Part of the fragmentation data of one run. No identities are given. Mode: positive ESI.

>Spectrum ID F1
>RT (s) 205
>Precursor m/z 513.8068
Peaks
[89.0582] 87
[133.0846] 98
[144.0758] 21
[166.0896] 22
[177.1105] 63
[178.1169] 11
[188.1042] 41
[199.1259] 18
[210.1169] 47
[221.1397] 13
[232.1301] 45
[254.1411] 35
[265.1645] 14
[276.1583] 21
[494.2972] 16
[494.7975] 13
[502.8148] 18
[503.3179] 18
[505.2967] 100
[505.7939] 82
[511.1817] 17
[513.7992] 67
//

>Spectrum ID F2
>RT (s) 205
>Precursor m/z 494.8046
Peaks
[80.0534] 8
[87.0439] 11
[89.0583] 66
[102.0669] 18
[124.0795] 33
[131.0694] 9
[133.0851] 100
[146.0930] 15
[155.0974] 39
[156.1031] 6
[164.1044] 10
[177.1114] 86
[186.1138] 8
[193.0498] 6
[199.1281] 25
[221.1376] 26
[243.1557] 10
[265.1641] 8
[328.2080] 6
[355.1681] 6
[484.8082] 6
[494.7991] 8
//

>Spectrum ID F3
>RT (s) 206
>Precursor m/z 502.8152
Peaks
[87.0441] 10
[89.0584] 57
[102.0668] 22
[103.0372] 12
[124.0810] 11
[133.0844] 100
[155.1041] 6
[166.0902] 7
[177.1127] 84
[188.1031] 9
[199.1260] 19
[221.1373] 33
[222.1452] 9
[232.1253] 11
[239.1491] 8
[243.1518] 6
[244.1583] 13
[279.1643] 6
[287.1734] 8
[391.1959] 6
[423.7256] 8
[501.2520] 25
//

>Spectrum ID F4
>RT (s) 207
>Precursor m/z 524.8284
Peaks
[87.0401] 12
[89.0592] 100
[102.0648] 8
[133.0852] 86
[134.0853] 9
[144.0769] 12
[155.0960] 13
[166.0884] 28
[177.1113] 62
[186.1153] 7
[188.1007] 26
[199.1242] 24
[210.1182] 15
[221.1372] 34
[232.1317] 12
[243.1548] 19
[254.1428] 8
[265.1589] 7
[353.2191] 6
[371.2339] 7
[516.3240] 6
[523.2734] 57
//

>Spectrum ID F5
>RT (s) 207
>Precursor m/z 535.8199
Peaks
[89.0578] 92
[133.0847] 100
[144.0751] 14
[166.0888] 35
[177.1112] 67
[188.1037] 26
[193.0500] 31
[210.1178] 15
[221.1414] 28
[232.1309] 19
[237.0752] 25
[254.1405] 30
[276.1515] 12
[342.1917] 18
[519.2441] 19
[524.8293] 12
[525.3231] 21
[527.3034] 50
[527.8090] 53
[528.3092] 16
[533.8391] 15
[535.8198] 52
//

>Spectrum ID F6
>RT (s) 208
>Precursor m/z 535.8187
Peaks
[89.0585] 85
[103.0396] 13
[124.0801] 18
[133.0850] 100
[144.0741] 13
[144.8757] 13
[166.0890] 24
[175.0960] 13
[177.1111] 52
[188.1015] 39
[193.0494] 32
[210.1177] 22
[221.1382] 13
[232.1296] 27
[237.0730] 23
[254.1379] 20
[519.2474] 27
[524.8273] 14
[527.3052] 87
[527.8150] 61
[528.3126] 20
[535.8231] 64
//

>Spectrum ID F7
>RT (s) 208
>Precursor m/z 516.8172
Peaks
[87.0421] 9
[89.0581] 90
[102.0666] 23
[111.0726] 7
[117.0895] 8
[133.0853] 100
[134.0881] 7
[146.0989] 12
[155.0997] 31
[157.0827] 8
[164.1012] 6
[175.0931] 9
[177.1125] 41
[178.1131] 8
[190.1175] 8
[195.1005] 8
[199.1268] 18
[221.1351] 17
[243.1534] 11
[377.1401] 6
[456.3727] 7
[469.7677] 6
//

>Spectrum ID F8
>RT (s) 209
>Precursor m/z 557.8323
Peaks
[89.0583] 88
[102.0668] 13
[133.0842] 100
[144.0774] 27
[166.0833] 18
[177.1102] 64
[188.1003] 17
[210.1134] 35
[221.1389] 27
[232.1214] 13
[253.1346] 11
[254.1431] 23
[276.1564] 50
[296.1906] 13
[546.8408] 49
[547.3492] 42
[549.3187] 87
[549.8187] 48
[550.3313] 19
[555.2079] 17
[555.3636] 24
[557.8279] 95
//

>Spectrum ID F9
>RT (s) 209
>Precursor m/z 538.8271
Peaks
[80.0533] 5
[89.0580] 73
[102.0658] 8
[117.0898] 8
[124.0806] 18
[131.0760] 7
[133.0848] 100
[134.0889] 7
[155.0979] 18
[166.0847] 5
[177.1111] 66
[188.1072] 6
[190.1165] 7
[199.1250] 19
[200.1253] 5
[221.1393] 17
[243.1511] 11
[265.1641] 10
[527.2982] 7
[532.3145] 6
[535.8125] 7
[536.3250] 8
//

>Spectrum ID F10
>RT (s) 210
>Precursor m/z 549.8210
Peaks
[89.0589] 100
[131.0691] 7
[133.0850] 76
[134.0872] 9
[144.0773] 22
[146.0953] 9
[155.1020] 8
[166.0913] 24
[177.1103] 44
[178.1140] 7
[188.1023] 13
[199.0928] 7
[207.2393] 7
[210.1130] 13
[221.1376] 26
[230.1568] 15
[232.1258] 15
[254.1426] 23
[265.1638] 12
[538.8295] 6
[547.3342] 7
[547.8430] 14
//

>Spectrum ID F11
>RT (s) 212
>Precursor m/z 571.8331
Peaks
[80.0547] 9
[89.0585] 75
[117.0886] 10
[131.0715] 9
[133.0847] 100
[144.0748] 6
[155.0975] 10
[166.0888] 22
[177.1108] 41
[188.1026] 19
[199.1219] 8
[210.1160] 18
[221.1369] 36
[232.1304] 17
[243.1504] 15
[254.1416] 12
[265.1673] 8
[276.1535] 11
[309.1952] 9
[568.8467] 11
[569.3177] 7
[569.3632] 7
//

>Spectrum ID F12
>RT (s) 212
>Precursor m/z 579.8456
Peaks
[87.0437] 11
[89.0581] 83
[133.0837] 87
[177.1121] 69
[188.1042] 20
[193.0463] 11
[199.1234] 16
[210.1162] 20
[232.1327] 19
[237.0746] 22
[243.1204] 12
[254.1431] 21
[265.1639] 21
[317.7078] 12
[568.8522] 45
[569.3550] 40
[569.8583] 16
[571.3350] 76
[571.8271] 46
[577.3657] 32
[577.8668] 18
[579.8475] 100
//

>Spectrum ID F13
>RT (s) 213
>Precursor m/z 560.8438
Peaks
[80.0535] 15
[87.0432] 15
[89.0583] 62
[90.0592] 6
[102.0659] 12
[107.0713] 10
[124.0820] 11
[133.0851] 100
[142.0981] 7
[144.0782] 6
[146.0945] 10
[155.0990] 28
[177.1126] 33
[178.1138] 16
[199.1256] 20
[221.1384] 33
[237.0754] 6
[265.1644] 18
[371.2311] 8
[397.2375] 9
[490.1186] 6
[549.3216] 11
//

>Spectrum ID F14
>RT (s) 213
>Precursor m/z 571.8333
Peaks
[87.0439] 27
[89.0578] 100
[123.1143] 11
[124.0796] 19
[125.0838] 12
[133.0848] 82
[134.0931] 21
[145.0765] 14
[146.0921] 12
[166.0905] 39
[177.1106] 67
[188.0997] 33
[195.1294] 12
[199.1276] 12
[221.1398] 15
[232.1313] 18
[243.0820] 11
[243.1534] 37
[254.1479] 11
[255.1471] 12
[291.1352] 12
[569.3596] 15
//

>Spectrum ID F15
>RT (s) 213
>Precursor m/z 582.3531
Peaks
[87.0437] 6
[89.0583] 78
[102.0688] 8
[103.0356] 8
[117.0895] 8
[124.0793] 8
[131.0693] 11
[133.0848] 100
[146.0947] 11
[155.0973] 9
[161.1217] 6
[175.0896] 7
[177.1118] 90
[178.1155] 7
[199.1277] 22
[221.1364] 32
[243.1537] 14
[276.1628] 10
[571.3299] 8
[571.8445] 7
[579.8436] 21
[580.3484] 13
//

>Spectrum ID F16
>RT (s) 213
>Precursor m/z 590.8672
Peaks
[89.0590] 82
[115.0753] 12
[117.0904] 12
[124.0830] 12
[133.0852] 100
[134.0864] 11
[144.0787] 11
[155.0986] 10
[166.0878] 17
[175.0958] 24
[177.1116] 85
[188.1009] 12
[210.1159] 10
[221.1375] 15
[230.1476] 10
[232.1257] 16
[243.1499] 19
[244.1515] 10
[254.1466] 12
[265.1654] 15
[317.7022] 12
[589.3094] 54
//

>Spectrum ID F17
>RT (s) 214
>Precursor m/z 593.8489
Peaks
[89.0586] 89
[90.0625] 8
[124.0814] 8
[133.0858] 100
[134.0850] 7
[144.0772] 17
[164.1040] 7
[166.0897] 7
[177.1113] 46
[188.1055] 12
[210.1166] 25
[221.1397] 33
[232.1332] 6
[243.1539] 12
[254.1411] 12
[265.1697] 11
[287.1754] 6
[309.1922] 10
[397.2425] 8
[590.8554] 13
[591.3754] 15
[593.8461] 13
//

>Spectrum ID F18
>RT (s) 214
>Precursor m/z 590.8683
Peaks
[87.0424] 12
[89.0591] 97
[102.0690] 15
[133.0854] 100
[134.0903] 14
[166.0900] 23
[177.1124] 65
[188.1128] 15
[190.1237] 9
[199.1236] 16
[210.1136] 15
[221.1389] 28
[232.1264] 13
[243.1451] 20
[254.1400] 9
[276.1571] 13
[298.1750] 12
[523.2750] 9
[568.8560] 8
[582.8574] 8
[589.3114] 38
[590.8658] 29
//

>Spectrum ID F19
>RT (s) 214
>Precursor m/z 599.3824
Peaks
[87.0459] 26
[89.0586] 100
[103.0368] 25
[103.0723] 12
[107.0665] 14
[131.0729] 12
[133.0844] 98
[177.1090] 40
[188.0961] 19
[210.1136] 12
[221.1420] 28
[254.1438] 17
[372.1704] 14
[561.9670] 20
[567.3251] 16
[571.3434] 16
[590.8618] 80
[591.3745] 59
[593.3543] 44
[593.8494] 15
[597.3104] 19
[599.3814] 44
//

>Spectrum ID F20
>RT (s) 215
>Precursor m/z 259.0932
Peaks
[83.0846] 8
[97.9919] 5
[116.9836] 5
[123.1192] 5
[134.9706] 4
[227.0713] 6
[234.9533] 7
[236.9850] 6
[238.0705] 6
[259.0899] 100
//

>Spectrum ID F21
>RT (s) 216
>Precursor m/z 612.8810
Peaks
[89.0590] 66
[124.0816] 7
[133.0854] 100
[155.0990] 13
[175.0962] 9
[177.1129] 39
[188.1053] 8
[199.1230] 13
[221.1377] 9
[254.1424] 10
[276.1565] 8
[298.1792] 9
[309.1930] 7
[317.6988] 8
[339.7187] 7
[468.2558] 8
[469.2480] 7
[560.8431] 8
[593.3278] 7
[604.3630] 9
[611.3287] 43
[612.8832] 14
//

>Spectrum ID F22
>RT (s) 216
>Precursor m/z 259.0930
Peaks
[99.9886] 3
[143.0017] 3
[184.9564] 4
[228.0899] 6
[235.9206] 5
[253.0611] 4
[254.9632] 5
[259.0945] 100
//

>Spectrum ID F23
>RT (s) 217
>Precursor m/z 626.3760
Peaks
[87.0428] 4
[89.0587] 15
[133.0853] 15
[155.0970] 4
[177.1125] 10
[199.1249] 4
[210.1200] 3
[221.1384] 4
[243.1501] 3
[247.9310] 3
[254.1400] 4
[265.1656] 3
[331.9537] 3
[541.0075] 6
[559.0127] 3
[615.3550] 4
[615.8650] 5
[622.0270] 5
[623.0317] 100
[623.8752] 9
[624.0342] 29
[624.3757] 11
//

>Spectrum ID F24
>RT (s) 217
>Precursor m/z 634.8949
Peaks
[89.0587] 47
[131.0719] 9
[133.0851] 100
[144.0773] 8
[177.1099] 32
[178.1153] 10
[199.1290] 6
[221.1370] 23
[230.1540] 7
[232.1286] 9
[243.1467] 7
[276.1533] 12
[301.1500] 6
[309.1914] 16
[317.7073] 13
[372.2662] 6
[608.9814] 9
[626.3843] 8
[626.8836] 7
[631.8622] 11
[633.3492] 33
[634.8951] 30
//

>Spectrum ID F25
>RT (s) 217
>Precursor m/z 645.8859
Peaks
[87.0450] 7
[89.0577] 50
[133.0858] 66
[155.0954] 13
[166.0879] 16
[175.0920] 9
[177.1125] 22
[219.1199] 10
[221.1388] 18
[298.1717] 8
[298.6805] 8
[615.3577] 8
[634.8964] 35
[635.3917] 14
[635.9008] 17
[637.3654] 42
[637.8726] 24
[638.3798] 17
[643.4103] 38
[643.9120] 19
[644.0084] 30
[645.8902] 100
//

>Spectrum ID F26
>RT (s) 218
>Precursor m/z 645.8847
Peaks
[87.0482] 9
[89.0584] 54
[117.0946] 8
[124.0801] 10
[131.0706] 9
[133.0853] 42
[144.0770] 9
[177.1121] 27
[221.1356] 10
[233.1272] 8
[254.1387] 9
[298.1674] 12
[634.8441] 8
[634.8912] 23
[635.3896] 24
[637.3740] 35
[637.8757] 30
[638.3815] 10
[643.4108] 33
[643.9066] 21
[644.0123] 25
[645.8865] 100
//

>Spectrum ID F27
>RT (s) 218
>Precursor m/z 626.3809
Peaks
[89.0574] 13
[133.0849] 12
[155.0987] 4
[177.1111] 7
[199.1225] 4
[221.1371] 6
[243.1515] 7
[245.9351] 4
[247.9326] 4
[248.9172] 3
[269.9363] 3
[274.9318] 2
[309.9546] 2
[331.9517] 2
[351.9591] 3
[394.9738] 3
[475.9992] 4
[541.0103] 5
[622.0278] 8
[623.0325] 100
[623.8752] 3
[624.0358] 32
//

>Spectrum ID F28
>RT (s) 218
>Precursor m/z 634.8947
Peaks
[89.0596] 79
[111.0957] 11
[133.0847] 100
[144.0768] 24
[175.0912] 17
[177.0265] 10
[177.1101] 53
[188.1025] 14
[199.1254] 14
[210.1160] 37
[221.1362] 46
[232.1304] 25
[241.1311] 12
[265.1640] 35
[298.1706] 12
[307.1788] 11
[317.6992] 16
[353.2133] 21
[397.2451] 11
[631.8662] 30
[633.3319] 36
[634.8945] 22
//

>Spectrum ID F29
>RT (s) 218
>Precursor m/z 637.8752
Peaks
[87.0418] 19
[89.0601] 83
[124.0798] 29
[133.0842] 100
[134.0901] 14
[157.0897] 14
[177.1133] 43
[210.1144] 31
[221.1379] 42
[222.1441] 18
[222.9522] 15
[223.1310] 12
[265.1619] 32
[276.1552] 19
[295.6825] 13
[353.2180] 14
[397.0591] 16
[513.6009] 12
[613.3829] 12
[626.3900] 15
[634.8924] 21
[637.8817] 38
//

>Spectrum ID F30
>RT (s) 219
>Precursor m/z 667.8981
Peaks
[87.0418] 23
[89.0587] 76
[133.0858] 100
[177.1107] 36
[188.1037] 21
[199.0910] 15
[237.0716] 22
[274.1834] 19
[283.1729] 11
[356.1486] 13
[391.1947] 15
[652.3234] 11
[656.9109] 39
[659.3843] 32
[659.8893] 41
[660.3796] 12
[660.8885] 14
[665.3280] 19
[665.4206] 59
[665.9181] 30
[666.3687] 11
[667.8941] 91
//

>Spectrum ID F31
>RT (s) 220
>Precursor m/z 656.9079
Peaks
[87.0414] 14
[89.0594] 37
[107.0714] 13
[133.0843] 100
[146.0926] 12
[166.0886] 17
[177.1144] 33
[180.0615] 12
[186.1377] 12
[188.0970] 16
[199.1220] 10
[210.1172] 19
[232.1304] 58
[243.1512] 32
[265.1665] 23
[361.7248] 11
[419.2259] 14
[525.2900] 12
[641.0117] 10
[648.4038] 12
[655.3488] 52
[656.9152] 29
//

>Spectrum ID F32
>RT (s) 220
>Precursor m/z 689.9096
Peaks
[89.0593] 68
[102.0675] 10
[124.0834] 22
[133.0857] 57
[161.1186] 12
[166.0893] 20
[177.1147] 19
[193.0458] 13
[210.1167] 25
[221.1370] 13
[252.1656] 14
[254.1469] 29
[265.1618] 11
[339.7385] 12
[501.7542] 17
[679.9235] 19
[681.3959] 50
[681.9018] 29
[682.4036] 13
[687.4406] 50
[687.9405] 24
[689.9130] 100
//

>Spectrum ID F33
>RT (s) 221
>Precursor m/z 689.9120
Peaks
[89.0583] 53
[90.0631] 13
[103.0403] 15
[131.0708] 9
[133.0848] 35
[177.1085] 14
[188.1040] 23
[210.1237] 8
[221.1391] 11
[267.9429] 10
[276.1535] 17
[568.9106] 9
[637.4049] 9
[651.0004] 9
[678.9277] 11
[679.9315] 10
[681.3939] 23
[682.4148] 15
[687.4344] 33
[687.4703] 17
[687.9419] 27
[689.9106] 100
//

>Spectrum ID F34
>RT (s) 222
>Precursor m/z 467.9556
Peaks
[87.0425] 7
[89.0580] 97
[102.0675] 27
[107.0685] 13
[111.0731] 7
[124.0774] 13
[131.0665] 8
[131.0836] 7
[133.0857] 100
[144.0783] 18
[155.0977] 22
[166.0888] 19
[175.0934] 8
[177.1107] 47
[188.0965] 8
[199.1235] 26
[215.1257] 18
[221.1389] 43
[227.1432] 9
[243.1345] 12
[265.1446] 12
[279.8300] 8
//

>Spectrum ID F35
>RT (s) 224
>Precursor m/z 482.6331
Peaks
[80.0543] 7
[87.0476] 9
[89.0584] 100
[102.0658] 22
[115.0793] 7
[124.0795] 30
[133.0846] 83
[134.0866] 6
[146.0907] 24
[155.0995] 22
[166.0901] 29
[168.1064] 11
[175.0878] 6
[177.1120] 52
[186.1165] 11
[188.1005] 9
[199.1238] 12
[208.1331] 7
[215.1344] 8
[221.1335] 12
[248.1405] 6
[254.1393] 9
//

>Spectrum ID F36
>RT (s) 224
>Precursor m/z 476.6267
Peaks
[80.0525] 22
[87.0456] 5
[89.0580] 100
[102.0674] 45
[111.0718] 10
[124.0823] 30
[133.0848] 70
[142.0896] 5
[146.0925] 9
[147.0388] 8
[155.0215] 6
[155.0997] 21
[168.1114] 5
[175.0912] 8
[177.1117] 93
[178.0970] 5
[199.1249] 5
[212.1314] 6
[221.1365] 12
[271.0441] 5
[286.0359] 6
[433.8477] 6
//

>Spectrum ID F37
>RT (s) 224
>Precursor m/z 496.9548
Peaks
[89.0588] 85
[133.0828] 100
[142.0897] 25
[144.0771] 39
[155.0976] 42
[166.0885] 61
[176.1031] 36
[177.1139] 71
[181.0633] 23
[188.1016] 58
[196.0875] 24
[221.1402] 40
[254.1454] 37
[298.1712] 27
[331.1957] 27
[375.1922] 27
[396.3298] 28
[416.3508] 41
[430.7841] 24
[444.7276] 27
[450.3611] 32
[491.9417] 35
//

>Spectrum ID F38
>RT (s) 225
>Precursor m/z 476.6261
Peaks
[80.0542] 17
[87.0450] 11
[89.0583] 100
[102.0647] 43
[111.0756] 7
[124.0800] 23
[133.0850] 66
[134.0892] 7
[144.0727] 7
[145.0080] 10
[146.0939] 27
[155.1017] 8
[157.1312] 10
[177.1110] 57
[191.8408] 10
[199.1213] 10
[219.1188] 7
[221.1423] 15
[243.1478] 12
[254.9142] 7
[327.2036] 8
[371.2191] 10
//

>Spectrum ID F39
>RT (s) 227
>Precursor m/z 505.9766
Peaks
[89.0582] 100
[102.0661] 31
[124.0801] 39
[133.0850] 99
[134.0855] 8
[146.0938] 30
[155.0991] 55
[156.0988] 10
[168.1044] 11
[177.1110] 89
[178.1172] 6
[199.1244] 35
[210.1161] 20
[221.1356] 14
[232.1293] 7
[243.1457] 14
[265.1720] 8
[320.0070] 6
[335.0306] 7
[357.1779] 7
[358.9621] 7
[503.2290] 6
//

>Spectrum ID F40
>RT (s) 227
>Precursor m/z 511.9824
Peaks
[80.0530] 30
[89.0580] 68
[102.0668] 27
[124.0807] 56
[128.0454] 13
[133.0848] 76
[144.0766] 19
[155.0970] 29
[166.0909] 33
[175.0976] 13
[177.1108] 100
[188.1036] 61
[190.1252] 15
[210.1143] 15
[215.1226] 12
[221.1403] 65
[232.1287] 26
[254.1387] 26
[265.1596] 19
[276.1533] 18
[309.1913] 14
[504.3011] 17
//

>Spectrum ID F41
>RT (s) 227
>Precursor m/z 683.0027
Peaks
[81.0321] 6
[172.0498] 4
[178.1144] 3
[179.0047] 5
[319.0916] 3
[341.1549] 3
[349.1898] 3
[352.9952] 100
[354.0078] 21
[354.9924] 24
[362.9832] 3
[371.0092] 15
[372.0088] 4
[373.0058] 9
[379.0093] 4
[404.6777] 5
[431.0090] 4
[479.1772] 4
[561.0271] 3
[576.9668] 4
[645.3074] 4
[662.9999] 5
//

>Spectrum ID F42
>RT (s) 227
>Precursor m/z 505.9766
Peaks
[80.0544] 7
[81.0334] 14
[82.0391] 6
[89.0602] 81
[102.0684] 39
[124.0814] 40
[133.0853] 100
[134.0848] 10
[142.0980] 9
[146.0931] 6
[155.0978] 27
[175.0953] 5
[177.1122] 41
[191.7843] 6
[199.1252] 13
[221.1375] 5
[243.1599] 6
[279.8472] 6
[309.1888] 5
[329.1273] 6
[389.9074] 5
[504.2580] 6
//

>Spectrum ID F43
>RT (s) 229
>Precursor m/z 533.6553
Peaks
[87.0423] 11
[89.0582] 100
[102.0675] 24
[103.0730] 11
[111.0715] 11
[117.0934] 23
[124.0791] 26
[133.0848] 100
[146.0945] 11
[155.1086] 12
[166.0913] 35
[177.1107] 94
[188.1056] 15
[199.1217] 16
[219.1072] 9
[221.1323] 51
[243.1492] 26
[254.1450] 9
[265.1409] 10
[265.1628] 10
[287.1611] 9
[320.6913] 10
//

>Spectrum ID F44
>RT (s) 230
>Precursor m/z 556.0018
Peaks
[87.0455] 14
[89.0589] 71
[90.0664] 8
[117.0908] 8
[124.0799] 15
[133.0859] 100
[144.0746] 12
[155.0985] 17
[166.0914] 8
[168.1050] 10
[177.1121] 45
[188.1022] 17
[190.1163] 9
[199.1243] 25
[206.7722] 12
[210.1128] 14
[221.1370] 14
[232.1299] 14
[257.8133] 10
[265.1696] 12
[266.1456] 9
[437.2375] 9
//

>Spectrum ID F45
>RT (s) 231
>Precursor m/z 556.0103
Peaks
[89.0572] 61
[103.0396] 13
[124.0800] 44
[131.0680] 18
[133.0851] 100
[143.1169] 11
[144.0744] 15
[155.0994] 26
[166.0887] 30
[175.0937] 23
[177.1096] 21
[178.1041] 11
[188.1054] 29
[199.1243] 27
[201.1082] 10
[210.1162] 20
[211.1193] 24
[221.1369] 11
[232.1269] 10
[277.1559] 10
[371.2356] 10
[549.9696] 12
//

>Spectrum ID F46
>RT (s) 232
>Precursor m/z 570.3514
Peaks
[87.0405] 12
[89.0585] 68
[117.0934] 14
[124.0805] 27
[133.0835] 100
[146.0931] 20
[155.0964] 41
[166.0913] 17
[168.1139] 15
[177.1115] 89
[188.1001] 23
[191.7677] 11
[199.1260] 13
[201.1068] 12
[221.1363] 21
[243.1601] 16
[257.8216] 13
[276.1512] 23
[285.8530] 16
[339.7232] 12
[353.2196] 13
[556.0123] 12
//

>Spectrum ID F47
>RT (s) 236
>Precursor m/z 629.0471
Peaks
[89.0600] 26
[102.0677] 28
[124.0799] 29
[129.0677] 9
[133.0848] 100
[146.0946] 14
[155.0972] 14
[166.0914] 17
[175.0859] 9
[177.1125] 32
[199.1223] 36
[204.9711] 9
[221.1448] 13
[232.1391] 12
[252.1628] 13
[254.1426] 16
[261.1524] 8
[284.9069] 9
[287.6844] 9
[369.8502] 8
[429.9143] 11
[623.3561] 14
//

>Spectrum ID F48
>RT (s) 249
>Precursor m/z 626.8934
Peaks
[87.0441] 8
[89.0574] 14
[133.0851] 15
[155.0992] 7
[177.1111] 14
[182.9724] 7
[204.9728] 6
[210.1141] 6
[221.1401] 11
[243.9429] 10
[245.9371] 9
[247.9390] 6
[269.9366] 6
[290.9311] 9
[292.9278] 8
[394.9797] 6
[416.9750] 6
[456.9996] 6
[541.0084] 9
[623.0297] 64
[624.0306] 100
[625.0402] 18
//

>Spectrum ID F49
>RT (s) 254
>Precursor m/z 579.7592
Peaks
[89.0594] 25
[91.0551] 11
[102.0670] 15
[116.9184] 12
[124.0794] 13
[131.0658] 17
[133.0839] 97
[146.0973] 23
[168.1056] 28
[177.1097] 100
[178.1187] 25
[199.1253] 27
[221.1353] 21
[243.1564] 17
[251.0894] 12
[305.1624] 12
[337.1754] 12
[353.1858] 14
[371.2297] 14
[381.7127] 15
[392.2257] 14
[577.3546] 22
//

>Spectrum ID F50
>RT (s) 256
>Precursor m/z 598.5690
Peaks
[80.0542] 21
[87.0424] 13
[89.0595] 70
[124.0805] 22
[131.0676] 10
[133.0842] 100
[166.0905] 18
[168.1063] 12
[177.1107] 16
[199.1228] 11
[221.1338] 30
[254.1420] 11
[255.1533] 11
[275.1524] 11
[341.9018] 9
[346.9743] 11
[348.1103] 13
[401.1426] 11
[405.4416] 12
[457.2215] 10
[531.1420] 10
[532.9390] 10
//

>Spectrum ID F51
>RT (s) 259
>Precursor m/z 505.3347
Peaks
[87.0218] 3
[117.0875] 4
[124.9405] 3
[133.0842] 3
[239.1346] 5
[248.2292] 3
[265.0942] 2
[295.9331] 3
[320.6814] 3
[344.1724] 3
[360.1183] 3
[387.1445] 4
[387.2137] 4
[431.0634] 3
[435.1385] 2
[439.1956] 3
[441.3037] 3
[453.2283] 3
[458.0200] 5
[471.2754] 4
[486.3782] 3
[505.3376] 100
//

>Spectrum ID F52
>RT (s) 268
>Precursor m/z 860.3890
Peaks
[157.0988] 8
[175.0338] 7
[193.0489] 20
[194.0509] 9
[297.0846] 9
[341.0633] 8
[385.0912] 41
[413.9971] 8
[429.1159] 40
[473.1458] 13
[517.1777] 13
[628.1748] 10
[655.3318] 10
[672.0350] 9
[693.4100] 8
[716.9725] 7
[781.3405] 8
[799.0056] 8
[801.2614] 8
[843.2971] 10
[843.3787] 13
[860.3947] 100
//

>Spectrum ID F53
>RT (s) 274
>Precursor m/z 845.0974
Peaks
[189.0638] 7
[244.0872] 8
[268.0030] 10
[277.1105] 8
[355.2374] 10
[379.0793] 7
[385.8659] 11
[412.0603] 21
[430.1010] 9
[433.5219] 10
[434.0419] 100
[435.0408] 19
[440.1543] 9
[458.0031] 8
[509.6156] 9
[510.1668] 10
[543.2520] 8
[600.3916] 10
[645.3542] 8
[731.2910] 8
[840.9317] 12
[842.3663] 8
//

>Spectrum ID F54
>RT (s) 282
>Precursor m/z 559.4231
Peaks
[117.0874] 100
[118.0953] 17
[129.0699] 14
[133.9715] 22
[167.0126] 14
[172.0300] 14
[175.1349] 55
[233.1768] 21
[260.0699] 20
[301.1610] 14
[321.0112] 14
[338.8736] 29
[348.2053] 14
[349.2713] 14
[408.3087] 14
[485.2356] 20
[513.0534] 14
[528.1321] 14
[534.9198] 15
[541.4005] 35
[554.2644] 15
[557.2880] 50
//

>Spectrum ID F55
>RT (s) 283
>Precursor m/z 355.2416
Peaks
[93.0698] 3
[117.0666] 3
[127.0732] 3
[140.1365] 4
[144.0544] 5
[155.0685] 3
[161.0958] 5
[182.1554] 4
[199.0853] 3
[225.0511] 3
[240.0934] 3
[263.9390] 3
[287.1512] 4
[303.1495] 4
[316.1150] 4
[330.8853] 3
[332.8637] 3
[337.2142] 3
[353.1579] 4
[355.2444] 100
//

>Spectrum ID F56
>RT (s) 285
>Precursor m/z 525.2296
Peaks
[85.0607] 7
[111.0796] 5
[145.0997] 13
[161.1315] 5
[191.0901] 6
[205.0103] 6
[220.9406] 6
[222.1235] 7
[233.0082] 5
[252.1593] 6
[285.1133] 6
[285.1513] 9
[286.1529] 9
[287.1452] 7
[340.2752] 8
[347.1826] 6
[407.1878] 6
[465.2082] 12
[467.0425] 7
[519.0810] 6
[523.3663] 8
[525.2234] 100
//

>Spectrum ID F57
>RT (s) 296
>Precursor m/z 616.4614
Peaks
[117.0898] 59
[175.1344] 72
[225.9308] 76
[227.9256] 72
[245.9340] 64
[246.9191] 92
[247.9310] 100
[266.9262] 84
[267.9423] 63
[269.9391] 85
[274.9369] 58
[287.9481] 72
[289.9467] 51
[290.9256] 63
[329.9539] 53
[333.9493] 58
[393.9743] 63
[477.9883] 58
[540.0065] 70
[558.0142] 82
[599.4526] 60
[616.4569] 63
//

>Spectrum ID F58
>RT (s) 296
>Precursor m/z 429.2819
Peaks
[119.0812] 7
[151.1518] 7
[179.0056] 9
[235.2096] 20
[240.2304] 11
[312.0522] 13
[345.1483] 9
[370.1259] 10
[385.1272] 7
[387.2456] 7
[390.1672] 5
[409.1454] 6
[427.2329] 5
[427.2768] 11
[427.3344] 7
[429.2782] 100
//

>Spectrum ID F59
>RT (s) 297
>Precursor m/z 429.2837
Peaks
[195.9984] 7
[199.0791] 11
[208.9624] 5
[254.9739] 8
[257.1337] 5
[263.1618] 5
[333.2787] 5
[391.1476] 5
[407.1176] 5
[422.1242] 7
[427.2451] 9
[429.2805] 100
//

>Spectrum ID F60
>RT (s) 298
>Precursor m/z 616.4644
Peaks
[117.0908] 74
[175.1345] 39
[212.9161] 68
[227.9270] 39
[243.9376] 33
[245.9380] 100
[247.9321] 61
[267.9406] 41
[269.9360] 71
[274.9310] 36
[287.9452] 34
[289.9381] 50
[329.9575] 43
[331.9546] 41
[351.9579] 38
[373.9590] 31
[393.9686] 69
[455.9889] 55
[477.9884] 46
[539.9984] 74
[558.0126] 31
[616.4671] 98
//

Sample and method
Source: Homo sapiens
Mass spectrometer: maXis
Preparation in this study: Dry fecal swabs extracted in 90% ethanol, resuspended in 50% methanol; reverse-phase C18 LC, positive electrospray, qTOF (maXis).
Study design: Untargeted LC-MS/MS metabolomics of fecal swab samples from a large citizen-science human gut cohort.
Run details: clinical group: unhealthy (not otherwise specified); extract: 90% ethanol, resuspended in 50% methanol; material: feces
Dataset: AmericanGut3K dataset
